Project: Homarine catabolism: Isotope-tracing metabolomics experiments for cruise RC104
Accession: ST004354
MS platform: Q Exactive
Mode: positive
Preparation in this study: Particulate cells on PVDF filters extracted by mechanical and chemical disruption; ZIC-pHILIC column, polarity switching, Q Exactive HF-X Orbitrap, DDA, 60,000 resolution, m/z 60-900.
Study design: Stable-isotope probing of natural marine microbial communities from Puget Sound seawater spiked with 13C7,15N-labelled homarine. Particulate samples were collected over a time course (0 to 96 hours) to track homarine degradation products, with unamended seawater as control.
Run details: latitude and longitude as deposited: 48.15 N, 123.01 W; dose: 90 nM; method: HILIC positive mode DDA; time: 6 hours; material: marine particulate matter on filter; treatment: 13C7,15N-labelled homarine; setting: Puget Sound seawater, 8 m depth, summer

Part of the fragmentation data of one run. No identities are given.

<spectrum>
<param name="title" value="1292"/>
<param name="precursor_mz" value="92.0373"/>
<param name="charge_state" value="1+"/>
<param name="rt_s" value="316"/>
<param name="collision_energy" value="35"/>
<mz_array>52.019 55.626 56.516 65.027 70.252 72.407 75.524 75.608 92.037</mz_array>
<intensity_array>100 7 8 21 8 9 8 8 17</intensity_array>
</spectrum>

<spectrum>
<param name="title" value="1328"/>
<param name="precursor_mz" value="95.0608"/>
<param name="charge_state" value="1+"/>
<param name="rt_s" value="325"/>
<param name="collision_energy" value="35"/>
<mz_array>53.998 54.035 67.055 68.050 72.029 79.043 95.061</mz_array>
<intensity_array>14 27 13 11 9 5 100</intensity_array>
</spectrum>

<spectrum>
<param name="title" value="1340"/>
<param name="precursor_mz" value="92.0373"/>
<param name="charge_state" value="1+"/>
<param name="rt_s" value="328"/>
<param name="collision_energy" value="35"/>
<mz_array>52.019 53.084 65.027 66.022 92.037</mz_array>
<intensity_array>100 7 25 9 10</intensity_array>
</spectrum>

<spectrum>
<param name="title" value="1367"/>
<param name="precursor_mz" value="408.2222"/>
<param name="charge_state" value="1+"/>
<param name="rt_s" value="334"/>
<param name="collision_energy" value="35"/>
<mz_array>69.059 89.060 89.878 94.889 122.928 127.077 195.122 203.878 217.107 219.008 219.020 322.910 365.680</mz_array>
<intensity_array>27 43 35 31 36 35 43 45 48 100 71 53 33</intensity_array>
</spectrum>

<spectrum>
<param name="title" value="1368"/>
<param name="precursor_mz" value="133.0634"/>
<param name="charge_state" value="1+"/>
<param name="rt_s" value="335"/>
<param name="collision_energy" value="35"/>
<mz_array>54.019 72.081 91.950</mz_array>
<intensity_array>86 100 96</intensity_array>
</spectrum>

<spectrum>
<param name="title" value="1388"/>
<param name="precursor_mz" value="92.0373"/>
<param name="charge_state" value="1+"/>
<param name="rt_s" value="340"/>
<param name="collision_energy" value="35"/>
<mz_array>52.019 65.027 75.891 90.091 92.037</mz_array>
<intensity_array>100 16 6 7 9</intensity_array>
</spectrum>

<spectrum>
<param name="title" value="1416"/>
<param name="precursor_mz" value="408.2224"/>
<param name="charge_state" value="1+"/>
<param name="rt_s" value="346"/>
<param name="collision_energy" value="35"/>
<mz_array>75.893 89.060 95.051 120.054 173.081 195.123 217.107 322.911 323.689 369.199 408.224</mz_array>
<intensity_array>55 88 58 50 73 72 85 100 78 59 63</intensity_array>
</spectrum>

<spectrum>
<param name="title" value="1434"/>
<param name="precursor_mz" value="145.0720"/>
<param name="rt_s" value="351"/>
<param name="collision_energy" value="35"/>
<mz_array>62.930 100.079 100.086 101.055 101.061 101.083 102.059 121.966 130.053 130.059 131.057 145.072</mz_array>
<intensity_array>1 5 3 5 5 1 3 7 2 2 1 100</intensity_array>
</spectrum>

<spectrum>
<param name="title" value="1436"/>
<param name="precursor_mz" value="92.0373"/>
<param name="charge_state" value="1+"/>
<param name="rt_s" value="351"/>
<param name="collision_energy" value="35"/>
<mz_array>52.019 65.027 75.878 92.038</mz_array>
<intensity_array>100 19 6 11</intensity_array>
</spectrum>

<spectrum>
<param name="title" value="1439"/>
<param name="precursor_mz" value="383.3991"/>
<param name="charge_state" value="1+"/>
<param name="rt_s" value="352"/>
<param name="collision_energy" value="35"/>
<mz_array>51.060 91.043 125.844 128.143 165.139 193.133 202.941 241.092 282.912 313.175</mz_array>
<intensity_array>12 16 12 16 19 100 13 13 14 25</intensity_array>
</spectrum>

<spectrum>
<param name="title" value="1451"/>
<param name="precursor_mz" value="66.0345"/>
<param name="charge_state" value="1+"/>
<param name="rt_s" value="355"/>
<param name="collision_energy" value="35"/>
<mz_array>63.046 66.035</mz_array>
<intensity_array>2 100</intensity_array>
</spectrum>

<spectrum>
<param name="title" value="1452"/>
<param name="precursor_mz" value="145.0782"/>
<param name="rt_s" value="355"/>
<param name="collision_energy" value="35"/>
<mz_array>62.930 100.079 100.085 101.055 101.061 101.083 102.059 121.966 130.053 130.059 131.056 145.078</mz_array>
<intensity_array>2 8 5 10 8 2 5 10 5 4 1 100</intensity_array>
</spectrum>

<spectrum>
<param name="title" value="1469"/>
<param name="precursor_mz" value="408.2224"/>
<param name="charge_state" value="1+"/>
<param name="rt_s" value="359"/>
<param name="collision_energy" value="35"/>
<mz_array>63.891 63.995 73.994 78.922 79.021 97.124 99.045 99.974 113.125 173.082 214.132 217.107 272.170 295.241 301.997 313.689 322.910 345.152 346.237 357.773 380.145</mz_array>
<intensity_array>7 6 7 7 6 6 6 6 6 9 100 8 8 7 20 7 15 8 7 7 8</intensity_array>
</spectrum>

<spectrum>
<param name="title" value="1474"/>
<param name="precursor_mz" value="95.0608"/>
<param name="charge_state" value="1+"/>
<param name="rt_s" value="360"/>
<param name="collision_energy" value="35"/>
<mz_array>53.998 54.035 67.055 68.050 72.029 77.992 95.061</mz_array>
<intensity_array>11 30 8 13 7 7 100</intensity_array>
</spectrum>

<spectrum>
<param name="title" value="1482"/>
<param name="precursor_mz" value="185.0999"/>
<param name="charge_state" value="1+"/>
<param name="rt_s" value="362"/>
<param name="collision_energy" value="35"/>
<mz_array>53.057 57.983 69.036 104.117 112.076 123.117 127.027 170.077 185.100</mz_array>
<intensity_array>4 4 4 4 10 7 4 11 100</intensity_array>
</spectrum>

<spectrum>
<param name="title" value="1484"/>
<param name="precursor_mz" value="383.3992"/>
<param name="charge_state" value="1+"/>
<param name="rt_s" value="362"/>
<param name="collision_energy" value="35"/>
<mz_array>68.017 134.903 193.134 196.237 272.765 301.984 313.175 346.928 364.867 379.168</mz_array>
<intensity_array>14 19 100 17 15 31 44 16 19 23</intensity_array>
</spectrum>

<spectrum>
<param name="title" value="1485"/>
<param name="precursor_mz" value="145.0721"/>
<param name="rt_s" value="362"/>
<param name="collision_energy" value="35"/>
<mz_array>100.079 100.085 101.055 101.061 101.083 102.059 121.966 130.053 130.059 131.056 145.072</mz_array>
<intensity_array>5 3 6 4 1 3 3 3 2 1 100</intensity_array>
</spectrum>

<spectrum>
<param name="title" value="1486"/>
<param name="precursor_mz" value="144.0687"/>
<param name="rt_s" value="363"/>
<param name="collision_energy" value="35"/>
<mz_array>99.076 99.082 100.052 100.058 100.079 100.086 101.055 101.061 102.059 121.966 129.050 129.056 130.053 144.069</mz_array>
<intensity_array>4 3 4 3 2 1 4 2 1 1 2 2 1 100</intensity_array>
</spectrum>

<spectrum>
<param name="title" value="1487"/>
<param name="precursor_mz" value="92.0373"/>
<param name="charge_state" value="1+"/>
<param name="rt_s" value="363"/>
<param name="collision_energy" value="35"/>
<mz_array>52.019 60.002 65.027 66.022 92.037</mz_array>
<intensity_array>100 6 22 9 12</intensity_array>
</spectrum>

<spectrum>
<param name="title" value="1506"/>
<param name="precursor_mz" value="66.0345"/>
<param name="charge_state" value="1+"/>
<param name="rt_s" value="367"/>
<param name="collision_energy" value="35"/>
<mz_array>50.001 57.005 62.589 66.035</mz_array>
<intensity_array>2 3 3 100</intensity_array>
</spectrum>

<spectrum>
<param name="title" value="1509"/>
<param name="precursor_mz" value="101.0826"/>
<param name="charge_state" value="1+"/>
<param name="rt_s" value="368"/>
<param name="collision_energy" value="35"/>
<mz_array>59.061 73.048 74.097 88.064 101.083</mz_array>
<intensity_array>2 1 1 1 100</intensity_array>
</spectrum>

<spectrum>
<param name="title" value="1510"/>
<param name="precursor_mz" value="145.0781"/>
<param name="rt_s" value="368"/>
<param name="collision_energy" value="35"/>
<mz_array>100.079 100.086 101.055 101.061 101.083 102.059 121.966 130.053 130.059 131.056 145.078</mz_array>
<intensity_array>8 7 9 7 2 5 5 5 3 1 100</intensity_array>
</spectrum>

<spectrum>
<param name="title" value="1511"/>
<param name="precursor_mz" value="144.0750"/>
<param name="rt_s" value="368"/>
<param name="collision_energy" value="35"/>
<mz_array>99.076 99.082 100.052 100.058 100.079 101.055 101.061 121.966 129.050 129.056 130.053 130.059 144.075</mz_array>
<intensity_array>7 5 6 6 3 7 3 1 4 3 1 1 100</intensity_array>
</spectrum>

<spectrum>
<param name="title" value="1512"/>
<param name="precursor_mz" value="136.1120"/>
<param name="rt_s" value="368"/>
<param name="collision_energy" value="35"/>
<mz_array>121.089 136.112</mz_array>
<intensity_array>2 100</intensity_array>
</spectrum>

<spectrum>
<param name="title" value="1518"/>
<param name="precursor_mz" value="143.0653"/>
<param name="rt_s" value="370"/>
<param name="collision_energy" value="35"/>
<mz_array>98.073 98.079 99.049 99.055 99.076 99.082 100.052 100.058 101.055 128.047 128.053 129.050 143.065</mz_array>
<intensity_array>4 1 2 1 2 1 5 1 1 2 1 1 100</intensity_array>
</spectrum>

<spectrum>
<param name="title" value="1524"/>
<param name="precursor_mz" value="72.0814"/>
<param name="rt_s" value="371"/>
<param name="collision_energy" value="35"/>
<mz_array>55.055 57.058 72.081</mz_array>
<intensity_array>20 7 100</intensity_array>
</spectrum>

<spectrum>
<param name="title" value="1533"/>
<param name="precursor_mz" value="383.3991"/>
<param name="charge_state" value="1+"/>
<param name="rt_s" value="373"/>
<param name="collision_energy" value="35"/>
<mz_array>58.955 100.916 109.133 127.099 128.953 145.086 193.134 217.797 226.007 272.767 301.985 313.176 362.201 365.865 371.065</mz_array>
<intensity_array>12 12 12 13 29 16 100 55 14 13 34 26 14 18 18</intensity_array>
</spectrum>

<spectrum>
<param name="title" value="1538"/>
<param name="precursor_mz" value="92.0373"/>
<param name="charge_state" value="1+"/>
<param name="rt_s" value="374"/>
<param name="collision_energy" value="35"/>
<mz_array>52.019 65.027 66.022 84.907 92.037</mz_array>
<intensity_array>100 20 9 6 19</intensity_array>
</spectrum>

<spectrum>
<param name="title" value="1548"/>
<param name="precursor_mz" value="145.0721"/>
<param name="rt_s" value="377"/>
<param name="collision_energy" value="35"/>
<mz_array>100.079 100.086 101.055 101.061 101.083 102.059 121.966 130.053 130.059 131.056 145.072</mz_array>
<intensity_array>5 3 5 4 1 2 3 3 2 1 100</intensity_array>
</spectrum>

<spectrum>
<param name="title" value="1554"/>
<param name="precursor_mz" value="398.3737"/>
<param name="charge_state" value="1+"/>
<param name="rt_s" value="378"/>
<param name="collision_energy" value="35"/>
<mz_array>50.015 54.001 103.066 230.013 259.266 331.977 338.342 357.148</mz_array>
<intensity_array>73 62 58 70 57 68 100 75</intensity_array>
</spectrum>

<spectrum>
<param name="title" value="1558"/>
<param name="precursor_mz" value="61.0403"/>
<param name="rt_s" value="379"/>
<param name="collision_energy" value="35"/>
<mz_array>61.040</mz_array>
<intensity_array>100</intensity_array>
</spectrum>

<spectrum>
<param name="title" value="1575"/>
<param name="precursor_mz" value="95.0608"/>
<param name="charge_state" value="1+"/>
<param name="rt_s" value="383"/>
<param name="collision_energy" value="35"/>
<mz_array>53.998 54.035 67.055 68.050 72.028 95.061</mz_array>
<intensity_array>14 26 6 16 7 100</intensity_array>
</spectrum>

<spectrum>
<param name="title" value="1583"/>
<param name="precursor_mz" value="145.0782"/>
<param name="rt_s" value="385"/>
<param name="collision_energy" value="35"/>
<mz_array>62.930 100.079 100.086 101.055 101.061 101.083 102.059 121.966 130.053 130.059 131.057 145.078</mz_array>
<intensity_array>1 10 5 9 9 2 4 13 6 4 1 100</intensity_array>
</spectrum>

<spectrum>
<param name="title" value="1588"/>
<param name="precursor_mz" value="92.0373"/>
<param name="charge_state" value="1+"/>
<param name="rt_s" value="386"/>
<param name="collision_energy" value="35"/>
<mz_array>52.019 65.027 72.017 92.037</mz_array>
<intensity_array>100 25 9 11</intensity_array>
</spectrum>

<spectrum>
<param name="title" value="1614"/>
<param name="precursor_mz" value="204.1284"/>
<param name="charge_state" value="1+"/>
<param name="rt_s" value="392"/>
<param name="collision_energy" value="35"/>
<mz_array>59.061 60.081 104.083 136.950 146.075 162.929 192.969</mz_array>
<intensity_array>14 7 7 7 100 8 7</intensity_array>
</spectrum>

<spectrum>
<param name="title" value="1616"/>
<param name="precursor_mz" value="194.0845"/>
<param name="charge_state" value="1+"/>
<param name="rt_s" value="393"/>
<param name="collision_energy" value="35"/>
<mz_array>58.066 71.074 72.081 123.011 135.044 141.022 147.080 194.085</mz_array>
<intensity_array>4 6 65 20 14 4 16 100</intensity_array>
</spectrum>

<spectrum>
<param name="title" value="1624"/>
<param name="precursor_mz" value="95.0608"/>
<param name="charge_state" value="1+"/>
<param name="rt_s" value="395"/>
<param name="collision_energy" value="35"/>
<mz_array>51.903 53.998 54.035 67.055 68.050 72.029 95.061</mz_array>
<intensity_array>3 10 15 7 11 6 100</intensity_array>
</spectrum>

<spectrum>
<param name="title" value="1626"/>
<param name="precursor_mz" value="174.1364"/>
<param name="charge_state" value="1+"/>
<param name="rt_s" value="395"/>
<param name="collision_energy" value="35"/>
<mz_array>127.125 128.131 174.136</mz_array>
<intensity_array>14 100 7</intensity_array>
</spectrum>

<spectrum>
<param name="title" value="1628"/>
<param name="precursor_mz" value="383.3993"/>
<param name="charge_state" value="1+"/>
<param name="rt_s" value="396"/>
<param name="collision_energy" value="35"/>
<mz_array>82.962 92.106 102.966 117.046 128.954 142.839 164.075 181.170 193.133 203.927 217.789 217.802 224.905 279.698 301.982 313.176 378.041 379.206</mz_array>
<intensity_array>16 21 15 16 65 17 19 17 100 20 33 89 18 19 23 31 21 20</intensity_array>
</spectrum>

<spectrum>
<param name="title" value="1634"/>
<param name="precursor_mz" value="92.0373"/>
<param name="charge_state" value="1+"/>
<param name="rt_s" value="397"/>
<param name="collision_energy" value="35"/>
<mz_array>52.019 54.453 58.743 59.209 65.027 66.800 72.669 85.688 85.709 92.037</mz_array>
<intensity_array>100 7 7 8 17 6 9 7 7 11</intensity_array>
</spectrum>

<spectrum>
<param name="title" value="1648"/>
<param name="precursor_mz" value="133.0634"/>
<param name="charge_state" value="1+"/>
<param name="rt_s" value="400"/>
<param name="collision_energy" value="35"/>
<mz_array>63.078 66.332 66.434 69.196 72.166 72.213 75.309 79.698 109.412 119.815</mz_array>
<intensity_array>95 85 100 93 97 87 80 99 91 86</intensity_array>
</spectrum>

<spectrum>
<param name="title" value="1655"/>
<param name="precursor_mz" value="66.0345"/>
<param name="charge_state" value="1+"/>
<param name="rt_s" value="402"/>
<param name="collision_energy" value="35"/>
<mz_array>51.794 56.295 66.035</mz_array>
<intensity_array>3 2 100</intensity_array>
</spectrum>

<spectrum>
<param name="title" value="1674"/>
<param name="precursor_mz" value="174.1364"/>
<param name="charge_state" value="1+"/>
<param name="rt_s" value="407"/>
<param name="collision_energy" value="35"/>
<mz_array>127.125 128.131 174.137</mz_array>
<intensity_array>18 100 10</intensity_array>
</spectrum>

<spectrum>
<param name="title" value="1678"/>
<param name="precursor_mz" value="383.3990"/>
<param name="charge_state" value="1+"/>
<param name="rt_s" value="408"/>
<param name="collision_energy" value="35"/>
<mz_array>64.890 78.917 93.868 128.954 168.115 177.871 193.133 204.217 214.901 214.914 238.788 257.840 273.942 301.978 301.998</mz_array>
<intensity_array>19 15 18 40 18 15 100 15 92 100 17 17 19 40 26</intensity_array>
</spectrum>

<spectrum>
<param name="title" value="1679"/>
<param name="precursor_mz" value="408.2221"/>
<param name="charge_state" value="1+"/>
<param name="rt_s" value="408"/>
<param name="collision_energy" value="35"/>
<mz_array>176.039 215.950 215.963 257.933 264.888 301.976 301.995 304.900 322.910</mz_array>
<intensity_array>17 100 38 19 19 33 39 24 25</intensity_array>
</spectrum>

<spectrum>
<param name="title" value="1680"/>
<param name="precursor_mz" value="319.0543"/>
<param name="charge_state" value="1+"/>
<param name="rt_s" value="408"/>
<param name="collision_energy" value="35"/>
<mz_array>112.074 128.954 144.993 234.077</mz_array>
<intensity_array>5 8 26 100</intensity_array>
</spectrum>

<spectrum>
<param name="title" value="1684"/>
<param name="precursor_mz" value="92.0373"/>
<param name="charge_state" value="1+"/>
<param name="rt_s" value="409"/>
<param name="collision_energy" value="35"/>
<mz_array>52.019 65.027 66.022 67.077 72.982 92.037</mz_array>
<intensity_array>100 20 11 7 8 15</intensity_array>
</spectrum>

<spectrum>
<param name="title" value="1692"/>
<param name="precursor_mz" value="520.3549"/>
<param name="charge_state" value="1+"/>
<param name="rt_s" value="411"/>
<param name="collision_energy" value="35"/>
<mz_array>63.901 139.154 226.941 249.106 251.046 307.110 308.946 363.172 419.233 475.296 510.463</mz_array>
<intensity_array>29 25 38 29 100 61 32 100 73 96 35</intensity_array>
</spectrum>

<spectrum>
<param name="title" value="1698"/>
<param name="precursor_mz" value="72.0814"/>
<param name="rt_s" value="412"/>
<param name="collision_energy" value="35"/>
<mz_array>55.055 57.058 72.081</mz_array>
<intensity_array>20 7 100</intensity_array>
</spectrum>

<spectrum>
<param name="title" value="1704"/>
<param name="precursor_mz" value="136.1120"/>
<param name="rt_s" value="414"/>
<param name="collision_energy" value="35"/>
<mz_array>121.089 136.112</mz_array>
<intensity_array>2 100</intensity_array>
</spectrum>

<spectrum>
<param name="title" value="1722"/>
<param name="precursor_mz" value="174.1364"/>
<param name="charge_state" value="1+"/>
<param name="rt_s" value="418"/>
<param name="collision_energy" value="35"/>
<mz_array>127.125 128.131 174.137</mz_array>
<intensity_array>18 100 9</intensity_array>
</spectrum>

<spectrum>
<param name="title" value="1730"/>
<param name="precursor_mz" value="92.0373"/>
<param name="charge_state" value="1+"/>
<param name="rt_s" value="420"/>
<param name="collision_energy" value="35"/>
<mz_array>52.019 61.903 62.928 65.027 92.037</mz_array>
<intensity_array>100 7 8 12 18</intensity_array>
</spectrum>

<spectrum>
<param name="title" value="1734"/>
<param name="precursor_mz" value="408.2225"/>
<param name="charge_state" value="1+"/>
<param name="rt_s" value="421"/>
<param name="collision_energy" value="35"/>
<mz_array>89.060 92.873 108.066 115.004 195.123 302.883 330.363</mz_array>
<intensity_array>100 75 56 52 56 59 60</intensity_array>
</spectrum>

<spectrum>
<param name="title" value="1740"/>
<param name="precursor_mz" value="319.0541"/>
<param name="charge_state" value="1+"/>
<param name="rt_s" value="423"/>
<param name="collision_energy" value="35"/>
<mz_array>112.074 128.954 144.993 234.077</mz_array>
<intensity_array>8 15 39 100</intensity_array>
</spectrum>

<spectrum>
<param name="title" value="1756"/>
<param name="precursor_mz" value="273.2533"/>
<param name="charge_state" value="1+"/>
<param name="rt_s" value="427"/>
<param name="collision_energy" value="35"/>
<mz_array>61.011 62.982 81.071 128.954 148.035 160.907 161.987 188.027 228.196 239.294 263.774 267.163</mz_array>
<intensity_array>32 100 39 66 81 32 33 95 58 36 38 39</intensity_array>
</spectrum>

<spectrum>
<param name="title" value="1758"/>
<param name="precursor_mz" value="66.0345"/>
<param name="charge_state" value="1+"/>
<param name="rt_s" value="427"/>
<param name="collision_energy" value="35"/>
<mz_array>61.441 63.463 63.922 66.035</mz_array>
<intensity_array>2 3 2 100</intensity_array>
</spectrum>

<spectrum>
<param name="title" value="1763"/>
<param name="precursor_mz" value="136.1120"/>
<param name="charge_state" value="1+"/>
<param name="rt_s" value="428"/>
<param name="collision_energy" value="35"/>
<mz_array>121.089 136.112</mz_array>
<intensity_array>2 100</intensity_array>
</spectrum>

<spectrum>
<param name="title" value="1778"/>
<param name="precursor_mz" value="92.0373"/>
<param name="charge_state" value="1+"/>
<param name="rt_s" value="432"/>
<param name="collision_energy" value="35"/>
<mz_array>52.019 61.915 65.027 74.061 92.037</mz_array>
<intensity_array>100 8 25 9 15</intensity_array>
</spectrum>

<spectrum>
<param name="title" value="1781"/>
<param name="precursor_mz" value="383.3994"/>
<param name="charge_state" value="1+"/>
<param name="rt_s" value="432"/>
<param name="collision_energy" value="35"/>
<mz_array>58.923 101.855 128.954 146.871 186.167 193.134 203.924 217.804 301.991 313.175 357.337 379.190</mz_array>
<intensity_array>15 15 70 16 16 86 22 100 38 23 18 23</intensity_array>
</spectrum>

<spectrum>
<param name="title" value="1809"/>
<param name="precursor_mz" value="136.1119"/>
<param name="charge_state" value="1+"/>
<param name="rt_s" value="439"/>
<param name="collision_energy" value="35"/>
<mz_array>121.089 136.112</mz_array>
<intensity_array>2 100</intensity_array>
</spectrum>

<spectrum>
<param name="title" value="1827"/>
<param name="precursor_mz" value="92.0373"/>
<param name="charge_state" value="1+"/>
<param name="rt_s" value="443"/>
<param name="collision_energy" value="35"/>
<mz_array>51.998 52.019 63.902 65.027 77.030 78.918 92.037</mz_array>
<intensity_array>6 100 6 19 6 6 21</intensity_array>
</spectrum>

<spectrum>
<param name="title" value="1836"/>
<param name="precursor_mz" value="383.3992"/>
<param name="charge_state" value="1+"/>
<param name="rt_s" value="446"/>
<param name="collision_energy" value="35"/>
<mz_array>128.954 132.081 144.927 165.138 193.133 202.972 270.191 313.176 356.709</mz_array>
<intensity_array>59 20 22 21 100 23 20 30 24</intensity_array>
</spectrum>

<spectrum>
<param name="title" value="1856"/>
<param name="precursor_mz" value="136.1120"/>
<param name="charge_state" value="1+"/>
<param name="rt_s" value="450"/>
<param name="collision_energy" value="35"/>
<mz_array>121.089 136.112</mz_array>
<intensity_array>2 100</intensity_array>
</spectrum>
